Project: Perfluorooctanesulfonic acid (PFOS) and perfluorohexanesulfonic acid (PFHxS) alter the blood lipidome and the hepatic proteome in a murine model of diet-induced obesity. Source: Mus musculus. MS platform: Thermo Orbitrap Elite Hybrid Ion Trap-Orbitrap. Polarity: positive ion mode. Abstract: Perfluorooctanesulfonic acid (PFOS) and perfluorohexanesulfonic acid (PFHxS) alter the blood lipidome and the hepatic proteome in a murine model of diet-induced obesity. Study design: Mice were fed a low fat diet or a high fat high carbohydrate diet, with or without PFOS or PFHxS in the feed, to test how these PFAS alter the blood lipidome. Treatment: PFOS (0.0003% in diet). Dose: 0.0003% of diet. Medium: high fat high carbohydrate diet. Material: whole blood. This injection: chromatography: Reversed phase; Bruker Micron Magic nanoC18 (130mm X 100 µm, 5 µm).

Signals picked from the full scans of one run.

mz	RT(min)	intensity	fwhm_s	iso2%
577.101	34.67	3.2e3	110	-
423.235	34.67	2.5e3	96	-
742.493	34.67	1.7e3	186	-
507.363	34.67	1.2e3	169	-
459.024	34.67	1.1e3	132	-
420.280	34.67	1.1e3	89	-
457.117	34.67	1.0e3	43	-
504.344	34.67	9.1e2	18	-
375.251	34.74	2.8e3	121	-
369.124	34.74	1.3e3	89	-
395.294	34.74	9.3e2	30	-
416.285	34.74	8.6e2	19	-
441.178	34.78	2.6e3	13	-
433.292	34.78	1.9e3	150	-
659.395	34.78	1.4e3	231	-
457.044	34.78	1.2e3	36	-
631.352	34.78	9.8e2	27	-
489.318	34.78	9.0e2	12	-
581.103	34.82	1.5e3	19	-
464.282	34.82	1.3e3	23	-
350.088	34.82	1.2e3	37	-
470.086	34.82	1.1e3	73	-
411.288	34.84	1.2e3	83	-
443.150	34.87	8.1e3	30	-
403.245	34.87	5.1e3	122	-
435.133	34.87	3.8e3	12	-
387.088	34.87	2.5e3	24	-
791.474	34.87	1.6e3	119	-
429.298	34.87	1.2e3	64	-
372.311	34.87	1.2e3	79	-
561.358	34.87	1.1e3	10	-
373.236	34.87	9.2e2	33	-
460.197	34.87	9.1e2	16	-
350.145	34.89	4.2e3	39	-
530.418	34.89	2.9e3	12	-
375.047	34.89	2.4e3	68	-
399.046	34.89	1.5e3	148	-
369.279	34.89	1.5e3	113	-
567.047	34.89	1.2e3	34	-
416.096	34.89	1.1e3	33	-
